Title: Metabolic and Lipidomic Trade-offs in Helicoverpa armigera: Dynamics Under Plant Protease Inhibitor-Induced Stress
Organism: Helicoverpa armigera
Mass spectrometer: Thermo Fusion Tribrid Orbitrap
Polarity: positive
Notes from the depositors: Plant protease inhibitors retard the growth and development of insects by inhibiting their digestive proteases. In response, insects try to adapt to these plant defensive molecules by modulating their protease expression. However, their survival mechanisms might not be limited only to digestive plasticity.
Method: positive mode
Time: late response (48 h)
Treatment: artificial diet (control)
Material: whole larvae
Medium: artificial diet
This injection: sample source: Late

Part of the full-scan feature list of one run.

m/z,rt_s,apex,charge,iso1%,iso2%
528.499,702,4.0e5,-,-,-
518.457,702,1.6e5,-,-,-
384.347,702,1.1e5,-,-,-
745.587,704,7.9e5,-,-,-
656.582,704,4.4e5,-,-,-
691.576,704,4.3e5,1,51,-
716.558,704,3.1e5,-,-,-
1151.867,705,7.7e5,-,-,-
783.071,705,6.0e5,-,-,-
850.555,705,5.5e5,1,65,-
804.622,705,4.6e5,-,-,-
1175.362,705,4.1e5,-,-,-
333.300,705,2.1e5,-,-,-
772.077,707,9.6e5,-,-,-
1164.371,707,5.1e5,-,-,-
754.406,707,2.9e5,-,-,-
766.841,707,2.8e5,-,-,-
785.087,709,1.0e6,-,-,-
760.638,709,8.2e5,-,-,-
622.540,709,4.9e5,-,-,-
708.511,710,8.3e5,-,-,-
1152.872,710,6.3e5,1,80,-
1116.308,710,5.7e5,-,-,-
552.535,710,5.7e5,-,-,-
795.598,710,4.5e5,-,-,-
740.558,710,3.6e5,-,-,-
1160.873,710,3.3e5,-,-,-
534.524,710,2.3e5,-,-,-
836.616,710,1.8e5,-,-,-
663.420,712,8.1e5,-,-,-
707.490,712,5.9e5,-,-,-
1187.748,712,4.4e5,-,-,-
1164.874,712,4.0e5,-,-,-
706.497,712,3.5e5,-,-,-
742.495,714,3.9e5,-,-,-
781.589,714,3.9e5,2,81,-
452.482,714,3.4e5,-,-,-
610.184,717,8.3e5,1,48,-
731.637,717,7.1e5,-,-,-
834.598,717,4.5e5,-,-,-
1177.882,717,3.8e5,2,90,-
798.093,719,7.7e5,-,-,-
202.078,719,3.8e5,-,-,-
730.426,719,3.7e5,-,-,-
729.425,721,4.3e5,-,-,-
780.100,721,4.2e5,-,-,-
793.183,721,3.7e5,-,-,-
593.514,722,8.2e5,1,43,-
676.550,722,6.9e5,-,-,-
660.577,722,4.6e5,1,55,-
197.150,722,1.9e5,-,-,-
197.153,722,1.5e5,-,-,-
580.530,724,7.6e5,1,42,-
824.557,724,5.8e5,-,-,-
650.535,724,5.4e5,-,-,-
657.485,724,4.5e5,-,-,-
263.237,724,4.4e5,-,-,-
620.597,724,4.1e5,-,-,-
281.247,724,3.1e5,-,-,-
794.606,724,2.9e5,-,-,-
631.469,724,2.4e5,-,-,-
786.534,726,8.9e5,-,-,-
830.637,726,6.4e5,1,55,-
496.508,726,4.0e5,-,-,-
554.550,726,3.9e5,-,-,-
636.586,726,3.9e5,-,-,-
564.507,726,3.0e5,-,-,-
605.550,726,2.5e5,-,-,-
596.561,727,7.9e5,1,51,-
582.582,727,3.1e5,-,-,-
786.727,727,3.0e5,-,-,-
781.557,727,2.2e5,-,-,-
1181.039,729,3.8e5,-,-,-
716.559,729,3.8e5,-,-,-
668.655,729,3.7e5,-,-,-
796.644,729,2.4e5,-,-,-
836.616,729,1.4e5,-,-,-
563.503,731,7.9e5,-,-,-
795.572,731,5.2e5,-,-,-
560.540,731,4.7e5,-,-,-
624.519,731,3.9e5,-,-,-
825.559,731,3.5e5,-,-,-
630.543,731,3.0e5,-,-,-
709.499,731,2.6e5,-,-,-
598.540,734,6.5e5,-,-,-
780.633,734,3.9e5,-,-,-
1154.076,734,3.1e5,-,-,-
786.522,734,2.9e5,-,-,-
776.557,734,2.5e5,-,-,-
772.523,734,1.9e5,-,-,-
809.085,736,8.0e5,1,28,-
877.573,736,7.6e5,-,-,-
755.603,736,5.2e5,-,-,-
718.575,736,4.3e5,-,-,-
821.571,736,2.8e5,1,61,-
1188.754,736,2.4e5,-,-,-
438.467,736,2.2e5,-,-,-
764.556,736,2.0e5,-,-,-
415.357,736,1.8e5,-,-,-
765.561,736,1.6e5,-,-,-
